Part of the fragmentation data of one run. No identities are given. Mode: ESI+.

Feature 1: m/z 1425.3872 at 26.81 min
strong (>30%): 354.9926 429.0380 1407.0684 1408.0348
medium (5-30%): 324.9698 340.9881 342.1752 356.0315 430.1100 503.2242 504.0678 1363.8982 1390.1810 1423.7102

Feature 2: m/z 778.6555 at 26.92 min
strong (>30%): 221.0476 237.0422 239.0579 253.0377
medium (5-30%): 193.0162 209.0108 227.0232 255.0552 271.0515 279.1688 324.1019 345.1909 433.1871 739.5513

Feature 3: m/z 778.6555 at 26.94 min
strong (>30%): 743.5217
medium (5-30%): 731.4982 760.6459 761.5328

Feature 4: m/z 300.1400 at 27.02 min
strong (>30%): 128.0625 168.0434 271.9166 283.2236
medium (5-30%): 117.1461 152.1089 235.7634 240.2157 242.1129 245.1615 258.1852 264.0393 265.2714 282.3101

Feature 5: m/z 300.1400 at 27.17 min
strong (>30%): 245.0141 254.0342 265.2250 282.2417 283.3083
medium (5-30%): 103.0248 111.0803 156.9698 166.0094 183.0583 242.0079 243.2713 258.2939 259.0609

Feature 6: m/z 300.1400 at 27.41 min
strong (>30%): 240.2112 245.1941 282.3022 283.2410
medium (5-30%): 99.1249 164.1724 170.8527 184.0237 211.2393 227.1607 237.2705 244.0688 264.3145 272.2148

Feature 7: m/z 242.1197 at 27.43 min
strong (>30%): 182.1046 224.0649 225.1606
medium (5-30%): 98.0379 156.1514 166.0908 167.1088 168.9740 183.0116 196.1319 197.0475 198.1201 199.0252 200.0811

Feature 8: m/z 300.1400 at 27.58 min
strong (>30%): 85.1144 234.1887 240.8220 257.9704 282.1643 283.1318
medium (5-30%): 100.9946 156.0411 162.8721 167.9934 176.9903 188.0816 247.1035 255.2088

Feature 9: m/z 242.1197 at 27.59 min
strong (>30%): 169.0800 182.0976 224.0421 224.9968
medium (5-30%): 98.1324 140.0696 183.1451 184.2361 186.1669 195.1492 196.1360 200.0952 206.1413 207.2009

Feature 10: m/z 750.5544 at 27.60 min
strong (>30%): 732.7595
medium (5-30%): 92.0506 142.8311 146.0422 227.2502 318.0931 327.1019 331.3007 364.3921 368.3865 382.4029 689.3220 734.4438 750.5652

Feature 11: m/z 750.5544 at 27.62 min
strong (>30%): 732.6484
medium (5-30%): 663.3631 665.3668 690.3724 691.4913 692.4728 714.6215 715.5215 733.5829
weak (<5%): 479.4355 494.3025 676.6382 698.0229

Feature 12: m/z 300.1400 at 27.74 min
strong (>30%): 282.2546 283.2287
medium (5-30%): 95.1043 114.0815 128.0078 156.1869 195.2166 212.2203 228.2252 241.2052 245.2049 264.2212 265.2611 269.2261

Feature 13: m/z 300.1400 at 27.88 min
strong (>30%): 240.1791 282.1924 283.2987
medium (5-30%): 106.1036 114.8893 167.0219 195.0659 198.1425 199.2119 220.0548 231.0558 245.2254 255.1712 256.2177

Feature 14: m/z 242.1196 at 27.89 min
strong (>30%): 169.0993 182.0046 199.8671 224.1470
medium (5-30%): 154.0913 168.1122 180.0494 183.1129 184.1793 186.0614 196.1536 198.0990 200.9317 225.1174

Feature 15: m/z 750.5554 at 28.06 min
strong (>30%): 732.4582 733.4685
medium (5-30%): 356.2159 607.4050 614.0668 620.0384 663.6230 665.3204 674.4114 687.1919 691.6357 692.3021 715.5687 716.5504

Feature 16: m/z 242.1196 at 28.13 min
strong (>30%): 182.0251 224.1204
medium (5-30%): 98.0519 139.1361 169.1480 183.1439 184.2171 196.1719 199.2255 200.1071 206.1475 207.1346 210.1728 225.2291

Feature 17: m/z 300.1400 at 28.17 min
strong (>30%): 240.1089 282.2931 283.2051
medium (5-30%): 98.1187 179.1655 224.8862 241.1212 245.1196 254.1129 255.3133 257.9306 265.2136 266.2118 291.0515

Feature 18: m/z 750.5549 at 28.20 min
strong (>30%): 160.9204 193.9040 210.7791 250.9921 283.9662 308.2200 465.4613 507.4229 510.8807 563.6732 657.8198

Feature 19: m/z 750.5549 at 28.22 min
strong (>30%): 732.6623 733.5643 750.5627
medium (5-30%): 614.4196 665.3302 672.8802 686.8414 690.4035 692.4360 703.5545 714.3742 715.7426 731.8014 741.5565

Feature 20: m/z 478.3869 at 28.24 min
strong (>30%): 343.1403 349.2254 418.2626 419.1933 460.3608 461.3684
medium (5-30%): 297.3127 347.2084 391.3749 405.3167 420.2037 421.2118 442.3590 443.3556

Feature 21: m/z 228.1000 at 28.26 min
strong (>30%): 168.1828 170.1773 210.1125 211.0416
medium (5-30%): 124.0703 127.0758 129.9857 136.8892 140.1201 151.0134 169.1160 182.1410 186.9798 192.2196

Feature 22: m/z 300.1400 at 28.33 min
strong (>30%): 245.1501 283.2807
medium (5-30%): 115.0499 133.1665 144.0902 196.0927 209.2463 223.8632 254.3102 256.0901 265.1831 268.2582 272.1192 284.7528

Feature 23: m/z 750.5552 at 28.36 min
strong (>30%): 124.0040 129.8726 139.1317 202.7943 251.0052 334.6519 386.1495 504.0550 750.5490

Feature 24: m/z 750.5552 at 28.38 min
strong (>30%): 732.6215 750.5542
medium (5-30%): 294.0840 459.3463 590.3494 634.3699 663.3613 665.4133 669.4779 690.4494 692.4961 715.5356 731.9946 733.4687

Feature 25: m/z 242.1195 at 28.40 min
strong (>30%): 181.8695 200.1331 224.1823 225.2474
medium (5-30%): 98.1139 168.1486 169.1873 182.8614 184.0013 186.1596 196.0287 197.1609 198.1316 206.1367

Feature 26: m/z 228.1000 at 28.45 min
strong (>30%): 170.0791 210.1896 211.1508
medium (5-30%): 116.0321 155.0944 167.1700 169.1740 175.1344 182.1530 186.1599 186.9969 192.1880 193.1342 194.9595

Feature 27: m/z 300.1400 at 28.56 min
strong (>30%): 237.1559 240.1388 282.2396 283.2048
medium (5-30%): 139.8856 167.1378 168.1070 170.9303 205.1609 211.1536 241.2562 245.1642 272.0030 284.0063

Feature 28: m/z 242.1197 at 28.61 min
strong (>30%): 169.1580 182.1439 200.1364 224.1905 225.1220
medium (5-30%): 109.1448 130.1211 167.1816 180.0735 183.1566 184.1806 197.0971 206.2075 214.2077

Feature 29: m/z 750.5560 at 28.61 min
strong (>30%): 141.0967 155.1038 223.8108 254.8112 257.8861 296.0077 404.6945 430.3229 559.2110 567.7473 714.3424

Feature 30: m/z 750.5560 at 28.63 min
strong (>30%): 665.4298 690.4990 692.3371 731.8547 732.7065 733.6580
medium (5-30%): 613.9779 662.5552 663.3677 687.5346 691.5033 708.2030 713.7010 715.5213

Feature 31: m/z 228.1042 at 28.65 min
strong (>30%): 168.1376 169.1583 170.0432 193.1587 210.1795 211.1928
medium (5-30%): 133.9744 152.0934 155.0775 182.1530 186.0605 187.0340 192.1146 200.1217

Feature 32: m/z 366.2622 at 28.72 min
strong (>30%): 90.1076 95.0851 95.9413 123.0798 147.9582 164.1073 291.7816 294.1453 304.1141 311.7010 320.2903 348.2135 348.3258

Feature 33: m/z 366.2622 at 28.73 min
strong (>30%): 306.1181 348.2317
medium (5-30%): 123.0599 236.1805 253.2127 281.0198 301.9262 303.1931 307.2881 308.1478 309.1765 330.2108 331.1962 349.2897

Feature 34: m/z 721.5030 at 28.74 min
strong (>30%): 122.1024 123.0412 137.0575 197.0776 213.2511 255.1183 275.0565 357.1465 371.1631 372.1671 409.3944 444.6600 469.1960 471.7073

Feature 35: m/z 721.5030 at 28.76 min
strong (>30%): 591.3643 595.2765 636.2303 660.3813 661.3893 663.3376 702.7292 703.5895 704.5165
medium (5-30%): 371.2140 493.2142 602.3840 633.3971 685.3624

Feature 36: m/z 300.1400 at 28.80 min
strong (>30%): 282.2203 283.0952
medium (5-30%): 123.1628 140.1015 140.8368 157.0493 168.0359 212.2614 217.0033 228.9868 240.1866 242.0243 254.1158 258.8734

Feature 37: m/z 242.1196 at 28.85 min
strong (>30%): 181.9545 224.2014 225.2190
medium (5-30%): 98.1268 128.0155 130.0356 154.0373 155.1809 168.1288 169.1506 183.0781 184.1858 199.7746 206.1372

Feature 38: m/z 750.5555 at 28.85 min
strong (>30%): 123.0422 134.8598 280.9964 354.3361 364.0910 427.0885 456.1639 483.8999 542.9125 554.3671 659.2679 719.3700 738.9101 750.5539

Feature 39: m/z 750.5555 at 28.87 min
strong (>30%): 665.4785 690.4731 692.3925 714.5618 732.6563 733.5873
medium (5-30%): 612.6494 620.1801 662.3057 663.3450 674.4398 704.4360 715.5247 731.5429

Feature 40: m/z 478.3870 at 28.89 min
strong (>30%): 343.0586 418.1432 460.3284 461.2808
medium (5-30%): 241.1723 297.2453 347.2129 349.2272 357.1404 404.2304 405.1998 419.1923 420.2267 421.1626

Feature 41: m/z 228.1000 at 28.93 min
strong (>30%): 210.0709 211.1877
medium (5-30%): 140.1277 142.1369 166.0493 168.1306 169.0480 170.1814 181.0322 182.2312 186.1232 187.0921 192.0814 200.1151

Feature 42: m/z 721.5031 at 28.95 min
strong (>30%): 123.0418 181.0831 195.0957 197.0782 211.0953 278.2657 338.2404 357.1428 371.1618 372.1643 385.1800 469.1904 553.3614 595.3328

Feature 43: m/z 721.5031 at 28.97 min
strong (>30%): 591.2302 595.3177 636.1755 661.3423 663.2955 702.7783 703.5582
medium (5-30%): 443.0789 515.2675 517.2488 607.4081 645.4039 647.4044 712.2615

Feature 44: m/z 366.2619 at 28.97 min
strong (>30%): 306.1707 320.2938 330.2094 348.2156
medium (5-30%): 92.9487 109.0644 109.1002 149.1325 173.0245 194.8421 198.8787 285.8376 317.0794 349.3066

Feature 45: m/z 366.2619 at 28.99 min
strong (>30%): 348.1594 349.1978
medium (5-30%): 125.0967 178.0259 179.9642 236.2964 250.2633 279.2404 281.9430 303.0883 306.1284 307.1490 308.1059 309.1895

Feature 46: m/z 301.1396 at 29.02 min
strong (>30%): 240.2818 283.1719
medium (5-30%): 93.1193 159.0778 189.1902 218.0810 223.2501 229.0638 231.1866 243.3060 244.8481 254.9669 256.9035 265.0509

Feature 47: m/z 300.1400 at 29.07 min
strong (>30%): 240.0491 282.3544 283.2069
medium (5-30%): 191.1224 193.8348 196.1208 223.0277 227.7725 242.2605 245.1111 247.2150 254.0634 258.1674 281.3022

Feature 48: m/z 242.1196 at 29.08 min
strong (>30%): 168.9829 182.0421 224.0982 225.1357
medium (5-30%): 121.0699 124.0134 125.0458 142.1142 156.1966 183.0779 184.1974 185.2059 200.1651
weak (<5%): 199.1260

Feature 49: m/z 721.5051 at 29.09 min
strong (>30%): 123.0417 137.0567 156.1801 181.0832 197.0782 255.1189 269.1382 357.1474 371.1617 385.1678 469.2018 520.7332 595.3315 605.3743

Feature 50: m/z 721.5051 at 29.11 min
strong (>30%): 591.2892 595.3003 661.5774 702.5468 703.5453 704.5972
medium (5-30%): 385.2234 401.2861 443.3737 585.0968 636.3718 660.8610 663.3425 685.4706

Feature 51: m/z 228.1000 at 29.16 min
strong (>30%): 168.1061 169.2109 170.1381 182.0855 186.0350 192.2426 211.1736
medium (5-30%): 123.9840 126.0697 142.1680 151.0972 175.0969 186.9641 193.2350

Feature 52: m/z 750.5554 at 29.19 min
strong (>30%): 150.8144 229.8784 262.0533 274.8651 315.1808 330.7664 357.1556 432.4809 436.9027 564.0648 579.1748 623.7013 653.6389 750.5565

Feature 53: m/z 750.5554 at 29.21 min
strong (>30%): 665.2887 690.0786 691.2332 692.4060 715.6024 732.4373 733.5812
medium (5-30%): 297.2660 415.3141 574.2248 576.5239 615.0358 631.9772 714.1990

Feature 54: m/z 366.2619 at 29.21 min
strong (>30%): 97.0636 122.0798 164.1068 180.9892 191.8680 296.9344 306.1686 316.6639 348.1802 348.2190 349.3128

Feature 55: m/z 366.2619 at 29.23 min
strong (>30%): 348.2238 349.3112
medium (5-30%): 209.1630 253.0949 279.0374 281.1348 303.2036 306.1595 307.1368 308.2281 309.1530 324.1872 330.2360 331.3045

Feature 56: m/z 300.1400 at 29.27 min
strong (>30%): 114.1189 271.1422 282.3268 283.2713
medium (5-30%): 131.0058 142.9958 152.0837 156.0436 167.0425 200.7877 222.2682 245.1560 258.1704 272.1216

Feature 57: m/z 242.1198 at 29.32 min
strong (>30%): 169.0512 182.0094 200.2023 224.2055 225.1458
medium (5-30%): 98.0697 142.0536 153.1167 154.0970 166.1454 182.9707 196.1332 199.1936 223.1971

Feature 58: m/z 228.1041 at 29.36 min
strong (>30%): 169.1402 170.1043 192.1947 193.2056 210.2055 211.1704
medium (5-30%): 138.0426 165.1279 167.2002 168.1406 175.1239 182.0590 186.9354 200.2090

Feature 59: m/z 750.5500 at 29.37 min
strong (>30%): 91.0469 110.1514 113.1323 218.0200 229.2898 279.2313 312.9294 377.2928 414.9863 432.7262 750.5433
medium (5-30%): 250.1549 257.3079 358.3720

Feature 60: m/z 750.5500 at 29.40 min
strong (>30%): 690.4426 692.4213 732.6269
medium (5-30%): 614.4855 655.3399 663.1757 665.3439 688.8250 691.5868 714.5943 715.5386 731.6497 733.5828 742.2121

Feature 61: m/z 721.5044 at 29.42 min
strong (>30%): 123.0415 137.0562 181.0833 195.0979 197.0795 251.1272 269.1322 357.1449 371.1608 372.1639 385.1775 469.1979 595.3262
medium (5-30%): 255.1202

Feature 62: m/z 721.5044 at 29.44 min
strong (>30%): 591.3391 595.1177 636.3715 647.2698 661.4748 663.3694 702.3978 703.5327
medium (5-30%): 531.2858 633.3151 644.5402 675.5392 685.4596 704.4966

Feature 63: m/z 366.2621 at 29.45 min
strong (>30%): 90.9396 109.1014 121.1148 146.9940 208.2047 284.2939 294.7824 320.2956 348.2104 348.3195

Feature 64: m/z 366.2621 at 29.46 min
strong (>30%): 306.2137 348.1905 349.1933
medium (5-30%): 123.0704 179.1775 236.1564 278.1413 279.0826 281.0346 307.1075 308.1852 309.2235 320.1336 331.2063

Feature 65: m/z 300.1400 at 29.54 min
strong (>30%): 143.0531 282.3524 283.1682
medium (5-30%): 123.1306 148.0657 177.2177 189.8362 193.2031 200.1631 227.0489 234.1844 240.2090 244.8535 268.0874

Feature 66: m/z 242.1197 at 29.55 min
strong (>30%): 182.0191 183.0184 224.0997 225.2055
medium (5-30%): 98.0985 122.0703 123.1072 169.1018 184.1345 196.0217 200.0776
weak (<5%): 142.0459 198.2201 207.1427

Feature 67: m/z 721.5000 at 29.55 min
strong (>30%): 123.0416 137.0579 181.0827 195.0999 197.0777 255.1211 269.1372 271.1147 295.1480 357.1468 371.1620 372.1653 511.8123 595.3328

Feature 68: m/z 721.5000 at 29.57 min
strong (>30%): 595.2252 661.4440 685.6199 702.4793 703.4050 704.4351
medium (5-30%): 533.3260 585.1635 585.9995 589.2836 591.3100 636.3603 647.4398 663.4504

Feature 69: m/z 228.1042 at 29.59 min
strong (>30%): 168.0488 169.0563 170.0958 193.1201 210.1501 211.2284
medium (5-30%): 95.0636 128.0039 138.0935 182.1713 186.1604 187.0610 187.9720 192.1373

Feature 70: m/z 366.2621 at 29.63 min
strong (>30%): 95.0851 113.1487 121.1017 127.1105 142.0957 154.0193 257.9588 276.1612 284.2924 320.2911 348.2115
medium (5-30%): 306.1935 348.2542

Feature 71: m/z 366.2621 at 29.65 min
strong (>30%): 306.2392 348.2817 349.3360
medium (5-30%): 230.1882 235.2931 239.2835 278.1949 279.1744 305.0766 307.2843 308.2014 309.2475 331.3714 347.4101

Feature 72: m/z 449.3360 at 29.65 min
strong (>30%): 95.0855 109.1005 123.0411 123.1171 140.8956 238.9039 265.7058 336.9486 337.2319 361.3125 387.3242 389.2261 431.2551 431.3158

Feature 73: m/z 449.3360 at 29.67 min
strong (>30%): 389.2418 431.3030
medium (5-30%): 123.0639 305.3016 319.1641 335.2903 361.3310 375.3302 387.1905 391.2643 405.1660 413.2741 432.2744 440.9536

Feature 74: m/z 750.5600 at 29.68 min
strong (>30%): 750.5693
medium (5-30%): 90.9842 142.0793 147.0372 217.0270 266.1284 284.1180 292.2526 371.1643 455.1892 553.2578 694.1100 708.8431

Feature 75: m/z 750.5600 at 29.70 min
strong (>30%): 665.1218 690.4864 692.3882 732.4218 733.5446
medium (5-30%): 613.5532 615.1388 663.7503 687.4308 689.6950 691.4664 693.3574 714.3167 715.4614

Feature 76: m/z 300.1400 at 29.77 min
strong (>30%): 152.0117 240.0286 282.2021 283.0831
medium (5-30%): 82.9678 101.1124 114.1511 159.1638 182.8481 196.8377 203.9346 229.2188 240.9734 258.1842

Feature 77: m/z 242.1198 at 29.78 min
strong (>30%): 182.1170 224.1729 225.1706
medium (5-30%): 98.1086 108.0337 138.0801 141.9566 169.0407 183.0767 184.1228 196.1609 200.0198 205.2583 206.1049

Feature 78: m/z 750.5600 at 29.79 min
strong (>30%): 96.0485 115.1482 203.9077 204.1112 316.7952 390.3217 421.8630 421.8794 453.3628 574.0875 674.5698 750.5540

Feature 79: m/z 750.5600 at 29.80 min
strong (>30%): 690.2386 732.4554 750.5691
medium (5-30%): 615.0494 620.4567 636.2487 663.4856 665.3154 666.1343 676.4801 691.3525 692.3464 714.8033 733.3964

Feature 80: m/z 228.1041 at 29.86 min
strong (>30%): 140.0737 167.9342 168.8875 186.1485 192.1278 210.1357 211.1835
medium (5-30%): 100.0532 112.1298 155.1670 181.8970 185.2020 187.0413 193.0005

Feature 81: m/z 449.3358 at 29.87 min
strong (>30%): 95.0851 109.1003 123.0419 123.0806 123.1161 137.1317 277.1398 335.1822 361.3111 389.2303 431.1599 431.3120 431.3491 432.1530

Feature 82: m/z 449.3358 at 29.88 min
strong (>30%): 389.2424 431.3170
medium (5-30%): 122.9986 277.1822 313.1524 335.1870 361.3470 375.2622 390.2109 391.2314 403.3440 413.3769 432.3422 440.3567

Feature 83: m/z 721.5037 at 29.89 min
strong (>30%): 123.0411 137.0570 181.0840 195.0982 197.0762 211.0948 251.1248 255.1176 311.1458 357.1475 371.1616 372.1661 385.1817
medium (5-30%): 221.1168

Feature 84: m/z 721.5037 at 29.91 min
strong (>30%): 591.3395 636.4370 647.1638 661.4971 663.3757 702.5583 703.5588 704.6121
medium (5-30%): 584.9214 595.4224 619.2443 660.6850 662.6974 685.2156

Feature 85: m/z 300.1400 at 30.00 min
strong (>30%): 282.2274 283.1622
medium (5-30%): 109.0793 121.0190 153.0784 167.1727 183.1344 200.1029 227.2643 237.1117 240.1130 245.2251 251.2266 258.2527

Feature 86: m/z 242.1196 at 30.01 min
strong (>30%): 181.9404 224.1652 225.1759
medium (5-30%): 98.0703 106.1209 122.9601 169.1072 183.0767 183.9647 195.0255 196.1255 200.1252 206.1486 207.1222

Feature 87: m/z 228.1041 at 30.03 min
strong (>30%): 167.9589 169.0496 170.1245 182.0937 186.0955 192.1665 210.1049 211.1164
medium (5-30%): 99.0501 102.0835 125.8933 140.1187 155.0916 187.0077

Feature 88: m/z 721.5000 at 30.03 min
strong (>30%): 123.0411 137.0584 195.0961 197.0778 237.1067 251.1260 255.1195 269.1309 343.1296 357.1454 371.1646 430.0562 595.3299
medium (5-30%): 253.1045

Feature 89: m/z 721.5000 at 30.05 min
strong (>30%): 585.1998 661.3008 663.3438 703.4948 704.5074
medium (5-30%): 373.0806 443.0487 591.2653 595.2300 633.3786 636.1860 647.3884 685.5302 702.5676

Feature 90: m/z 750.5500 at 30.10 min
strong (>30%): 133.9397 205.9204 217.7634 314.2607 403.2655 503.9656 531.4503 548.2509 711.5256 743.1331

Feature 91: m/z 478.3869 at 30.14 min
strong (>30%): 343.1622 418.2759 419.3167 460.3430 461.3793
medium (5-30%): 347.3564 349.2530 357.2032 393.2713 404.1275 405.2623 420.2728 421.2183 443.3044

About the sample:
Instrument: LTQ Velos ETD
Method: LC-MS/MS lipidomics, positive mode
Run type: blank
Data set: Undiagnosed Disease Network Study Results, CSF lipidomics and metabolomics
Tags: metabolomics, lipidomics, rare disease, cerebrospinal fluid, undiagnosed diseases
